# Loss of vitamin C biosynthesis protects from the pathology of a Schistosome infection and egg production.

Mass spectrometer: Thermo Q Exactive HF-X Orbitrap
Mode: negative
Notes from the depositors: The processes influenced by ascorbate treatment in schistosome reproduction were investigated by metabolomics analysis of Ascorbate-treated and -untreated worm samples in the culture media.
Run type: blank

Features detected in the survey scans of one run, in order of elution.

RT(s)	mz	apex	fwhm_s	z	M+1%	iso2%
846	228.205	5.4e4	44	-	-	-
846	109.942	5.4e4	32	-	-	-
847	165.015	3.3e5	21	-	-	-
847	172.830	3.0e5	51	-	-	-
847	140.072	5.3e4	32	-	-	-
848	137.004	1.5e6	8	-	-	-
848	94.994	2.5e5	5	-	-	-
848	165.006	7.0e4	32	-	-	-
850	255.228	2.5e5	7	-	-	-
850	147.030	8.6e4	27	-	-	-
850	474.866	8.1e4	19	-	-	-
851	101.061	1.8e6	12	-	-	-
851	94.981	1.7e6	14	-	-	-
851	225.396	1.0e5	38	-	-	-
851	272.895	9.1e4	46	-	-	-
851	137.035	8.4e4	8	-	-	-
851	127.040	6.3e4	49	-	-	-
852	119.037	2.3e5	9	-	-	-
852	299.002	1.7e5	68	-	-	-
852	121.054	1.1e5	49	-	-	-
852	121.039	1.0e5	12	-	-	-
853	255.226	1.6e5	17	-	-	-
853	196.904	1.0e5	9	-	-	-
853	77.040	8.1e4	6	-	-	-
853	178.972	6.3e4	17	-	-	-
853	271.228	6.2e4	86	-	-	-
853	292.892	5.9e4	19	-	-	-
853	137.035	5.6e4	8	-	-	-
853	155.947	5.4e4	21	-	-	-
853	283.029	5.4e4	12	-	-	-
855	196.065	8.8e4	28	-	-	-
855	139.938	6.6e4	6	-	-	-
855	165.008	6.2e4	27	-	-	-
855	139.015	5.2e4	14	-	-	-
855	219.007	5.1e4	15	-	-	-
857	283.257	1.2e5	32	-	-	-
857	154.966	8.2e4	63	-	-	-
857	233.155	6.1e4	23	-	-	-
857	282.252	5.6e4	43	-	-	-
857	158.090	5.4e4	30	-	-	-
858	165.023	2.3e5	27	-	-	-
858	165.023	2.2e5	23	-	-	-
858	118.969	9.9e4	38	-	-	-
858	141.048	8.0e4	19	-	-	-
858	179.018	6.7e4	9	-	-	-
858	179.059	5.6e4	31	-	-	-
859	292.958	3.3e5	108	-	-	-
859	154.960	2.6e5	123	-	-	-
859	98.967	9.3e4	39	-	-	-
859	181.018	8.8e4	52	-	-	-
859	165.031	8.5e4	43	-	-	-
859	96.977	6.2e4	9	-	-	-
859	426.961	5.1e4	15	-	-	-
860	156.991	1.9e6	14	-	-	-
860	87.009	3.1e5	7	-	-	-
860	263.035	2.7e5	116	-	-	-
860	232.937	1.3e5	96	-	-	-
860	221.018	6.6e4	61	-	-	-
860	360.990	5.7e4	60	-	-	-
861	165.060	3.3e5	21	-	-	-
861	112.999	2.2e5	45	-	-	-
861	238.994	9.9e4	25	-	-	-
861	452.939	4.8e4	12	-	-	-
862	164.981	3.4e5	25	-	-	-
862	179.017	6.9e4	17	-	-	-
862	178.973	6.5e4	10	-	-	-
862	137.035	6.1e4	7	-	-	-
862	252.944	5.8e4	10	-	-	-
862	121.027	5.8e4	19	-	-	-
862	123.020	5.4e4	32	-	-	-
862	125.024	5.4e4	22	-	-	-
862	154.051	5.1e4	15	-	-	-
863	155.005	2.0e5	8	-	-	-
863	101.063	8.9e4	15	-	-	-
863	352.105	5.6e4	32	-	-	-
863	430.860	5.5e4	47	-	-	-
863	488.905	5.2e4	12	-	-	-
865	257.991	5.1e4	51	-	-	-
865	158.127	4.9e4	29	-	-	-
865	283.178	4.9e4	16	-	-	-
866	214.981	5.8e5	139	-	-	-
866	72.009	5.7e4	71	-	-	-
866	165.041	5.0e4	20	-	-	-
867	174.829	1.1e5	19	-	-	-
867	121.055	1.1e5	30	-	-	-
867	121.039	9.5e4	13	-	-	-
867	100.004	6.9e4	24	-	-	-
867	137.036	6.8e4	7	-	-	-
867	534.887	5.6e4	15	-	-	-
867	262.976	5.5e4	5	-	-	-
867	283.192	5.1e4	23	-	-	-
868	166.054	6.8e5	17	-	-	-
868	165.025	1.2e5	6	-	-	-
868	154.966	7.8e4	17	-	-	-
868	141.013	4.9e4	25	-	-	-
868	305.023	4.9e4	7	-	-	-
869	137.004	1.7e6	5	-	-	-
869	256.992	6.9e5	123	-	-	-
869	170.833	4.9e5	90	-	-	-
869	165.058	4.2e5	23	-	-	-
869	164.980	3.9e5	8	-	-	-
869	168.836	2.8e5	80	-	-	-
869	158.989	1.5e5	13	-	-	-
869	225.398	8.9e4	10	-	-	-
869	77.040	7.5e4	6	-	-	-
869	174.041	6.0e4	42	-	-	-
869	215.981	5.4e4	6	-	-	-
869	300.883	5.3e4	15	-	-	-
869	96.977	5.1e4	6	-	-	-
869	172.832	5.0e4	17	-	-	-
870	250.948	5.0e5	135	-	-	-
870	407.902	2.3e5	86	-	-	-
870	196.970	1.7e5	124	-	-	-
870	89.026	1.4e5	6	-	-	-
870	334.969	1.3e5	39	-	-	-
870	194.910	1.0e5	17	-	-	-
870	165.033	7.8e4	8	-	-	-
870	155.038	6.4e4	9	-	-	-
870	151.061	6.1e4	51	-	-	-
870	238.981	5.3e4	54	-	-	-
